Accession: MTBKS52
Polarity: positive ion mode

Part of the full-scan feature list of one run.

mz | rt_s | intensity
580.581 | 1068 | 7.0e1
144.982 | 1068 | 3.7e2
146.982 | 1068 | 1.8e2
103.957 | 1068 | 1.1e2
486.820 | 1069 | 1.8e2
105.956 | 1069 | 8.1e1
149.955 | 1069 | 2.3e2
299.885 | 1069 | 2.0e2
291.888 | 1069 | 1.4e2
102.032 | 1069 | 1.0e2
182.970 | 1070 | 2.8e2
223.990 | 1070 | 1.4e2
115.966 | 1070 | 1.2e2
303.885 | 1070 | 1.1e2
284.910 | 1070 | 9.7e1
270.893 | 1070 | 9.1e1
137.969 | 1070 | 6.3e1
243.886 | 1070 | 2.4e2
241.884 | 1071 | 4.9e2
169.978 | 1071 | 7.5e1
165.985 | 1072 | 7.1e1
282.910 | 1073 | 1.1e2
341.812 | 1073 | 8.0e1
396.735 | 1073 | 5.9e1
258.888 | 1073 | 1.8e2
313.816 | 1073 | 1.1e2
254.917 | 1073 | 9.8e1
213.890 | 1073 | 9.1e1
239.891 | 1073 | 7.2e1
354.841 | 1073 | 6.7e1
253.908 | 1074 | 6.7e1
172.960 | 1074 | 6.2e1
158.961 | 1076 | 4.7e2
128.953 | 1076 | 2.0e2
110.018 | 1076 | 1.8e2
186.958 | 1076 | 1.5e2
130.967 | 1076 | 2.8e2
182.985 | 1076 | 1.5e2
111.978 | 1076 | 1.3e2
171.995 | 1076 | 6.9e1
112.959 | 1076 | 5.9e1
154.991 | 1079 | 1.8e2
234.948 | 1079 | 1.3e2
193.924 | 1079 | 1.1e2
385.824 | 1079 | 5.8e1
385.830 | 1080 | 6.4e1
147.969 | 1080 | 6.1e1
113.961 | 1085 | 6.0e2
193.922 | 1087 | 9.1e1
234.948 | 1087 | 7.4e1
139.966 | 1087 | 6.2e1
159.969 | 1088 | 5.8e1
114.967 | 1089 | 7.3e1
142.964 | 1089 | 7.0e1
246.866 | 1091 | 1.2e2
139.969 | 1092 | 6.7e1
141.957 | 1092 | 6.0e2
193.921 | 1095 | 7.0e1
139.966 | 1095 | 6.3e1
142.964 | 1097 | 6.7e1
